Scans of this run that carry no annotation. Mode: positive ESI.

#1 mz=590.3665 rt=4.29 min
strong (>30%): 590.3647
medium (5-30%): 189.1480 262.1475 280.1519 358.2001 418.2166 422.2610 470.3208 530.3442 531.3474 588.3490 588.5070
weak (<5%): 244.1315 474.2808

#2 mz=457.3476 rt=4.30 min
strong (>30%): 457.3432
medium (5-30%): 149.1230 239.0526 401.1676 454.4389 455.3267

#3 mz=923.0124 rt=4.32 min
strong (>30%): 453.9443 565.9614 677.9756 789.9928 923.0115
medium (5-30%): 321.9340 341.9279 431.9434 543.9571 563.9702 655.9617 657.9760 678.9784 790.9978

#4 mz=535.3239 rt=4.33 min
strong (>30%): 335.2152 425.2151 477.3097 532.3625 535.3283
medium (5-30%): 221.1224 318.1793 363.1635 365.1883 423.2086 424.2046 457.3620 494.3061 503.3323

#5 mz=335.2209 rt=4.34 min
strong (>30%): 335.2203
medium (5-30%): 168.0298 223.0990 224.1207 314.1511

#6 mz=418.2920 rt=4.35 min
strong (>30%): 418.2917
medium (5-30%): 304.1481 306.1689 415.2762 416.2799
weak (<5%): 276.0840 307.1602 309.1246

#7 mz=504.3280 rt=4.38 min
strong (>30%): 444.3003 502.3192 504.3298
medium (5-30%): 236.1325 252.1186 332.1882 335.2135 336.2214 337.2132 388.2570 392.2017 442.2944 443.2966 501.3583

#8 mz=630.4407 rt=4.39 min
strong (>30%): 628.4040 628.9071
medium (5-30%): 389.2455 460.2556
weak (<5%): 157.1051 387.1419 447.2884 463.2245 487.3305 505.3233 536.2910 564.3878 572.3776 627.3887

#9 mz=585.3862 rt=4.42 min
strong (>30%): 421.2565 516.3238 585.3808
medium (5-30%): 293.1709 317.1815 318.1829 332.1881 335.1985 336.2045 361.2306 422.2583 474.2618 517.3391 583.3769

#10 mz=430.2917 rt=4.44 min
strong (>30%): 430.2907
medium (5-30%): 318.1684
weak (<5%): 220.1357 244.0946 319.1732 320.1782 374.2353 427.3312 428.3535

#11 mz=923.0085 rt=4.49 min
strong (>30%): 516.3268 565.9559 677.9738 789.9877 923.0070
medium (5-30%): 247.9310 321.9274 341.9345 433.9383 453.9478 517.3295 545.9534 678.9715 790.9896

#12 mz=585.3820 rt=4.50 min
strong (>30%): 317.1834 421.2511 583.4032
medium (5-30%): 189.1093 307.1855 309.1325 318.1867 329.1762 332.1749 335.2093 361.2324 388.2454 422.2548 585.3818

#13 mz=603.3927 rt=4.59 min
strong (>30%): 274.1411 325.2149 521.3922 543.3741 544.3773 603.3962
medium (5-30%): 223.1504 409.2665 431.2507 437.3307 519.2747 522.4062 542.3455 600.3669

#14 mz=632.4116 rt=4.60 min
strong (>30%): 460.2612 572.3890 575.3461 629.3997 630.4014 632.4142
medium (5-30%): 251.1007 442.2533 457.2498 458.2487 461.2714 463.2314 517.2798 573.3904

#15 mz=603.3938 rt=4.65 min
strong (>30%): 521.3922 543.3731 544.3779 603.3906
medium (5-30%): 269.1493 325.2124 353.2068 381.2695 409.2717 431.2513 437.3336 491.2664 522.3972 545.3807

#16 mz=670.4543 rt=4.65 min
strong (>30%): 670.4537
medium (5-30%): 668.4271
weak (<5%): 212.1193 361.2610 376.2939 385.2683 403.2067 430.7928 479.2668 498.3123 519.2594 585.3965 608.4225 668.0026

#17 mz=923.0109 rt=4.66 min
strong (>30%): 565.9647 677.9741 789.9885 923.0112
medium (5-30%): 319.9342 321.9329 433.9415 451.9500 453.9495 545.9576 566.9577 657.9792 678.9788 790.9953

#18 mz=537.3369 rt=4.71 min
strong (>30%): 497.2749 535.3231 537.3364
medium (5-30%): 425.2126 475.2943 477.3150 498.2798
weak (<5%): 204.1410 211.0598 213.0842 363.1781 365.1894 423.2003 441.2156

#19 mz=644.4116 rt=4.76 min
strong (>30%): 472.2669 584.3894 644.4127
medium (5-30%): 360.1415 431.2513 473.2711 497.2836 514.2651 532.2870 585.3927 586.4142 618.4237 641.4189 641.7419

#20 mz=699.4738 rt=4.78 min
strong (>30%): 699.4775
weak (<5%): 385.2358 641.4197 695.4274 696.4389 697.4231

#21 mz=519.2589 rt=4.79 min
strong (>30%): 519.2601
medium (5-30%): 363.1796 461.3366 479.2765 480.2791 516.3370 517.3600
weak (<5%): 195.0635 215.0858 266.1309 347.1446 405.2061 488.3299 508.4945

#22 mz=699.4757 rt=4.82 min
strong (>30%): 699.4777
weak (<5%): 150.1292 297.1837 320.2820 334.1646 408.2586 536.3207 575.3516 635.3760 638.4448 643.4211 697.0980 697.4255 697.6824

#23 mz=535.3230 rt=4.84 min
strong (>30%): 475.2992 535.3253
medium (5-30%): 211.0626 335.2109 363.1741 423.1946 424.2082 425.2083 476.3055 495.2628 496.2636 497.2766 532.3591 533.3699

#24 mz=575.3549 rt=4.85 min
strong (>30%): 463.2289 575.3570
medium (5-30%): 205.0860 251.0936 291.0836 351.1079 403.2041 461.2931 462.2848 464.2356 515.3344 516.3353 572.3800 573.4182

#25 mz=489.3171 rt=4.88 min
strong (>30%): 489.3188
medium (5-30%): 377.1950 378.1978
weak (<5%): 224.9608 247.0655 265.0724 317.2054 375.1872 379.1983 392.2347 460.3750 461.3884 486.3246 487.3615

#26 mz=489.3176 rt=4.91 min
strong (>30%): 489.3167
medium (5-30%): 377.1942 487.3740
weak (<5%): 265.0740 313.1350 331.2692 378.1969 379.2177 387.2401 431.3145 460.3831 461.3718 485.3995 486.3724

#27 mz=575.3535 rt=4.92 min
strong (>30%): 573.4265 575.3540
medium (5-30%): 251.0927 291.0797 352.1384 403.2099 460.2594 463.2292 464.2532 515.3340 516.3369 517.3469 572.3897
weak (<5%): 461.3028

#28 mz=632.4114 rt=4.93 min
strong (>30%): 572.3903 632.4131
medium (5-30%): 205.0866 244.1384 251.0955 290.1390 308.1491 460.2657 461.2680 516.3306 520.2859 573.3883 575.3554 630.4003

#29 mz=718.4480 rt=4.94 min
strong (>30%): 658.4286 718.4492
medium (5-30%): 260.1654 270.1461 288.1568 295.1185 316.1619 334.1653 486.2739 598.4058 599.4043 656.4180 659.4288 716.4427

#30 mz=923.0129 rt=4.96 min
strong (>30%): 453.9467 565.9583 677.9764 789.9920 923.0109
medium (5-30%): 321.9288 397.3289 433.9393 451.9494 454.9418 563.9657 566.9551 678.9703 790.9885

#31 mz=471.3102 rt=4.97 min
strong (>30%): 172.1119 270.1740 293.1752 317.1409 417.2646 469.3572
medium (5-30%): 335.1491 468.3514

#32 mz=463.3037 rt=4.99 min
strong (>30%): 463.3003
medium (5-30%): 351.1753
weak (<5%): 352.1767 353.1821 407.2366 460.3196

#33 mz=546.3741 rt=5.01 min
strong (>30%): 546.3713
medium (5-30%): 377.1900 432.2335 434.2478 435.2463 437.2100 489.3128 543.4212 544.3670
weak (<5%): 183.0642 201.0717 225.0801 243.0894 490.3109

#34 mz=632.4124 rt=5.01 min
strong (>30%): 632.4070
medium (5-30%): 150.1275 308.1519 458.2500 460.2677 516.3256 520.2819 569.3918 570.3749 572.3925 573.3877 575.3536 629.4088 630.4006

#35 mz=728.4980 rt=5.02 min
strong (>30%): 728.5001
weak (<5%): 254.1469 306.1748 311.1108 328.1474 346.1647 402.2347 558.2977 649.4781 670.4279 671.4484 672.4496 725.4801 726.4906

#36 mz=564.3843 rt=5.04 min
strong (>30%): 197.0791 391.2149 451.2267 503.3353 504.3392 561.3716
medium (5-30%): 151.0785 169.0838 327.1517 339.0999 392.2116 452.2374 505.3411 562.3849

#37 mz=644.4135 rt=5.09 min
strong (>30%): 584.3903 644.4107
medium (5-30%): 256.1319 274.1444 280.1532 302.1401 320.1485 472.2632 474.2812 532.2854 534.3016 585.3906 586.4049 587.4087

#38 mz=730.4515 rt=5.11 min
strong (>30%): 300.1593 670.4269 672.4429 728.4962 730.4525
medium (5-30%): 254.1583 260.1644 306.1678 328.1535 346.1642 347.1674 498.2785 610.4021 671.4337

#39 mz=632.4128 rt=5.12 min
strong (>30%): 248.1289 266.1386 293.1748 319.1910 460.2636 477.3174 632.4169
medium (5-30%): 284.1517 305.1700 478.3186 491.3330 520.2844 563.3528 572.3973

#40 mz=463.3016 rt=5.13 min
strong (>30%): 351.1779 463.3027
medium (5-30%): 139.0391 290.1429
weak (<5%): 239.0622 250.1183 291.1633 329.2460 348.2035 352.1808 407.2419 423.3270 460.3362 461.3624

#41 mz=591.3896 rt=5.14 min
strong (>30%): 591.3859
medium (5-30%): 367.1400 479.2576 480.2647
weak (<5%): 349.1201 405.1870 461.2486 462.2527 481.2622 517.3146 518.3096 535.3300 536.3242 589.4018

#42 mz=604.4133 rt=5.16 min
strong (>30%): 601.4582 602.4599
medium (5-30%): 150.1301 215.1069 261.1160 316.0632 319.1162 431.2430 474.2893 491.2587 492.2798 543.3533 544.3625 545.3778

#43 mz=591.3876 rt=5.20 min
strong (>30%): 136.1114 591.3881
medium (5-30%): 349.1151 367.1367 461.2459 479.2599 480.2582 589.3979
weak (<5%): 137.1127 207.1392 259.1199 477.3085 517.3154 588.4213

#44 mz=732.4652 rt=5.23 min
strong (>30%): 150.1297 671.4492 732.4672
medium (5-30%): 305.1462 306.1695 389.2460 500.2939 559.3119 649.4768 650.4799 672.4489 673.4542 729.5027 730.4507

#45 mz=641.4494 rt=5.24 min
strong (>30%): 477.3155 478.3192 641.4468
medium (5-30%): 260.1290 278.1403 293.1688 317.1834 365.2006 412.2413 417.1936 469.3047 472.2609 529.3222 584.3868

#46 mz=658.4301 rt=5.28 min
strong (>30%): 658.4299
medium (5-30%): 246.1503 274.1445 292.1556 310.1665 314.1357 374.1567 426.2601 486.2813 487.2852 538.3852 546.3036 598.4061 599.4143

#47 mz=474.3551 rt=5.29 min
strong (>30%): 361.1961 365.1952 474.3549
medium (5-30%): 153.0548 171.0691 249.0682 305.1392 306.1300 360.2175 362.2242 363.2262 417.2942 472.3415
weak (<5%): 418.2473

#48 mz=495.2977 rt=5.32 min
strong (>30%): 492.3385 495.3014
medium (5-30%): 167.0803 195.1490 272.1913 320.2021 379.2206 380.2019 429.2841 431.3071 432.3118 453.3189 491.3297 493.3321

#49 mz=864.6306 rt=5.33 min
strong (>30%): 150.1292 413.2722 432.2362 477.3187 481.2880 486.3469 487.3613 495.3000 549.3307 804.5204 805.5233 860.6564 861.5625 862.6105

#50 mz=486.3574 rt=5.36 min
strong (>30%): 374.2294 486.3556
medium (5-30%): 375.2313
weak (<5%): 262.1039 263.1053 376.2339 445.3289 446.3351

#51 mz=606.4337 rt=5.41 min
strong (>30%): 606.4332
medium (5-30%): 258.1509 276.1617 277.1667 322.1630 336.1798 364.2457 382.1820 434.2925 435.2938 494.3082 495.3149
weak (<5%): 217.1243 304.1560

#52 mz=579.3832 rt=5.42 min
strong (>30%): 465.2375 577.3790 579.3816
medium (5-30%): 248.1314 266.1411 294.1376 308.1501 318.2433 423.1915 466.2735 467.2673 468.2702 535.3331 576.4044

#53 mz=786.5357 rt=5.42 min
strong (>30%): 786.5389
medium (5-30%): 150.1280 782.5593 783.5700
weak (<5%): 217.1041 413.2957 419.3196 461.3229 591.3821 671.5023 727.4959 755.5573 756.5494 784.5267

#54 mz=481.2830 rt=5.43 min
strong (>30%): 478.3356 479.3665
medium (5-30%): 136.0496 173.0760 440.3567 441.3085 477.3138
weak (<5%): 236.0806 292.1473 293.1316 418.2824

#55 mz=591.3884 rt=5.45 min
strong (>30%): 591.3893
medium (5-30%): 479.2605 481.2747
weak (<5%): 150.1282 211.0589 213.0775 285.1320 419.2375 421.2525 480.2680 531.3651 532.3662 533.3854 535.3257

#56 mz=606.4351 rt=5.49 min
strong (>30%): 276.1605 322.1657
medium (5-30%): 258.1510 277.1648 280.1588 304.1573 323.1704 388.2850 434.2898 435.2913 546.4200
weak (<5%): 217.1251 416.2794 493.2698

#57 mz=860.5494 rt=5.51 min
strong (>30%): 800.5313 860.5493
medium (5-30%): 268.1711 296.1647 314.1730 332.1873 342.1673 360.1808 378.1900 628.3784 680.4857 740.5018 801.5287 858.5278

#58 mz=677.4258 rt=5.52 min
strong (>30%): 293.1795 294.1375 335.2198 421.2540 422.2503 477.3158 674.4647 675.4691
medium (5-30%): 208.1330 266.1383 336.2153 391.2715 417.2870 478.3116

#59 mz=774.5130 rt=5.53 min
strong (>30%): 714.4879 774.5115
medium (5-30%): 270.1501 288.1595 306.1702 316.1572 334.1643 430.2188 542.3442 602.3616 654.4708 662.3869 715.4957 772.4944

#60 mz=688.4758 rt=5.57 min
strong (>30%): 688.4802
medium (5-30%): 205.0859 244.1363 251.0938 269.1037 308.1506 404.2057 516.3286 517.3290 576.3511 628.4562 629.4592 631.4187 686.4607

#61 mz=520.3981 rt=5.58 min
strong (>30%): 250.1458 278.1385 296.1510 408.2741 520.3985
medium (5-30%): 149.0962 190.1252 191.1098 209.1173 232.1345 251.1494 279.1387 297.1533 409.2773

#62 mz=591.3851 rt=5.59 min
strong (>30%): 136.1094 177.0871 373.1962 416.2841 419.2432 479.2771 480.2690 524.4018 525.3511 531.3680 532.3726 535.3039 588.4298 589.4099

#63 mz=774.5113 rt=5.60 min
strong (>30%): 772.4940 774.5172
medium (5-30%): 150.1286 277.1084 288.1629 295.1235 316.1526 334.1703 335.1799 422.2646 712.4821 713.4760 714.4910 771.5366

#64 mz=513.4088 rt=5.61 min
strong (>30%): 513.4092
medium (5-30%): 511.4027
weak (<5%): 419.2741

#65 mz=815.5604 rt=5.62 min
strong (>30%): 150.1272 815.5636
medium (5-30%): 136.1106 647.3730 757.5208 759.4907 813.5457
weak (<5%): 644.4146 695.4391 704.4453 747.5673 752.5039 756.5288 812.5906

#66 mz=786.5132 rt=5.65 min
strong (>30%): 300.1585 726.4925 727.5113 786.5134
medium (5-30%): 254.1525 282.1493 328.1558 346.1668 442.2189 554.3487 614.3751 615.3835 666.4679 728.5196

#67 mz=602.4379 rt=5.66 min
strong (>30%): 545.3829 600.4208 602.4379
medium (5-30%): 150.1277 225.0795 321.1333 433.2580 488.2975 489.3125 490.3159 491.3134 493.2782 546.3786
weak (<5%): 161.0609

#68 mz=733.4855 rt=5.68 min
strong (>30%): 561.3376 673.4614 733.4868
medium (5-30%): 150.1303 279.0935 449.2144 450.2167 562.3430 603.3515 621.3633 622.3814 674.4664 730.5212 731.5364

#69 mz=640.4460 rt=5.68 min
strong (>30%): 640.4462
medium (5-30%): 637.4595
weak (<5%): 213.1088 519.3626 583.4099 617.3787 638.4479

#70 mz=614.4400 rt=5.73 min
strong (>30%): 502.3145 614.4409
medium (5-30%): 390.1893 503.3202
weak (<5%): 316.1230 372.1756 391.1943 428.2446 446.2490 447.2589 504.3258 507.2958 558.3755 559.3693

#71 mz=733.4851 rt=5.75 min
strong (>30%): 561.3400 673.4662 674.4718 733.4907
medium (5-30%): 150.1279 279.0965 449.2115 450.2184 562.3438 621.3654 669.4286 675.4669 730.5263 731.5496

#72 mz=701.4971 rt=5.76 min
strong (>30%): 701.5056
medium (5-30%): 302.1280 320.1551 459.3218 477.2588 487.3126 528.3356 588.3512 589.3809 590.3966 640.4562
weak (<5%): 376.1766 432.2365 641.4709

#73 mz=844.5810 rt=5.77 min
strong (>30%): 844.5848
medium (5-30%): 150.1272 841.5606 842.5677
weak (<5%): 279.0882 297.0924 460.2504 465.0768 677.4121 706.4718 758.4853 759.4836 821.6259 837.8024

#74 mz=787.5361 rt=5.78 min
strong (>30%): 727.5255 728.5294 787.5460
medium (5-30%): 277.1529 295.1719 351.2358 379.2326 593.4185 615.3994 675.4272 705.5518 706.5404 720.4745 729.5323

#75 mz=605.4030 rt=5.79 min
strong (>30%): 605.4066
medium (5-30%): 150.1287 207.0738 225.0809 313.1762 470.3369 493.2723 494.3346 539.3655 545.3833 563.3649 564.3763 602.4376 603.4367

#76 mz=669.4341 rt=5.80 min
strong (>30%): 150.1284
medium (5-30%): 151.1302 161.1098 261.1361 278.1436 338.2177 394.7286 469.3315 493.3128 498.3418 554.3470 665.4626 666.4766 667.4760

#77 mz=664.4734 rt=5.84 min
strong (>30%): 552.3544 664.4802
medium (5-30%): 260.1283 278.1410 290.2092 324.1455 334.2061 380.2049 440.2252 492.3347 550.3740 553.3527 661.4691 662.4955

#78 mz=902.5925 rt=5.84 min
strong (>30%): 842.5806 843.5785 900.5914 902.6030
medium (5-30%): 303.1212 314.1776 342.1718 349.1307 360.1778 388.1761 406.1866 670.4380 730.4543 782.5556

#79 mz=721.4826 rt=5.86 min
strong (>30%): 267.0894 719.4733 721.4855
medium (5-30%): 221.0839 249.0801 265.0755 547.3344 607.3447 608.3663 609.3633 610.3670 658.4746 659.4501 661.4745

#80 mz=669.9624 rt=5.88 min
strong (>30%): 666.4883 667.4775 669.9675
medium (5-30%): 212.1186 324.1391 383.2095 449.2128 469.3407 495.3154 549.3922 553.3429 554.3682 561.3367 665.4914

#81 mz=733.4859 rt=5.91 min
strong (>30%): 733.4866
medium (5-30%): 279.0890 297.0969 449.2129 561.3386 618.3966 621.3619 622.3715 673.4630 674.4669 730.5241 731.5245
weak (<5%): 509.2287 562.3429

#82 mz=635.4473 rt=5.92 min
strong (>30%): 633.4357 635.4493
medium (5-30%): 521.3071 522.3129 523.3228 524.3223
weak (<5%): 409.1891 411.1952 449.2384 468.2563 497.3663 525.3272 577.3734 579.3901

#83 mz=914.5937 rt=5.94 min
strong (>30%): 682.4273 854.5746 855.5851 914.5996
medium (5-30%): 308.1649 326.1774 332.1837 336.1665 354.1692 372.1825 418.1855 570.3002 794.5592 856.5939

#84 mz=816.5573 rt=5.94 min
strong (>30%): 293.1751 323.1138 756.5340 816.5594
medium (5-30%): 150.1273 259.0968 277.1050 287.0931 305.1063 320.1527 391.2779 644.4111 759.5023 814.5473

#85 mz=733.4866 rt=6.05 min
strong (>30%): 279.0894 673.4600 733.4849
medium (5-30%): 237.0755 239.0914 261.0776 297.0977 353.1566 391.2777 477.3184 561.3364 621.3564 674.4705 731.5202

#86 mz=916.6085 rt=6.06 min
strong (>30%): 856.5883 914.5858 916.6050
medium (5-30%): 314.1738 332.1896 360.1768 378.1915 400.1739 684.4333 744.4575 745.4676 796.5595 854.5740 857.5930

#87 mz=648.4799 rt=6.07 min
strong (>30%): 535.3188
medium (5-30%): 286.1411 423.1958 479.2567 536.3228 537.3324 591.3851
weak (<5%): 304.1520 322.1614 378.2231 405.1887 424.2028 461.2503 592.3787

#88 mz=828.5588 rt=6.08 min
strong (>30%): 334.1645 486.2787 598.3996 658.4229 770.5518 771.5555 828.5590
medium (5-30%): 270.1457 288.1594 316.1509 546.2987 710.5288 711.5334 768.5350

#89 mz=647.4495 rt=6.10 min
strong (>30%): 647.4523
medium (5-30%): 423.2001 535.3243 536.3310 537.3389 589.4445
weak (<5%): 213.0768 286.1431 304.1532 365.1948 425.2134 477.3181 538.3409 591.3912

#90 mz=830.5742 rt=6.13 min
strong (>30%): 770.5580 830.5779
medium (5-30%): 242.1547 277.1086 288.1630 295.1208 316.1559 334.1677 486.2798 598.4101 658.4321 768.5430 771.5563 828.5620

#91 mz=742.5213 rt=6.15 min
strong (>30%): 308.1495 460.2660 572.3900 632.4160 684.5166 685.5207 687.4769 742.5251
medium (5-30%): 251.0937 269.1039 305.1709 573.3928 575.3563 630.3990

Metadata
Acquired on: micrOTOF-Q II
Sample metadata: run type: blank
Study: Tomato Plant 3D Swabs with controls
Accession: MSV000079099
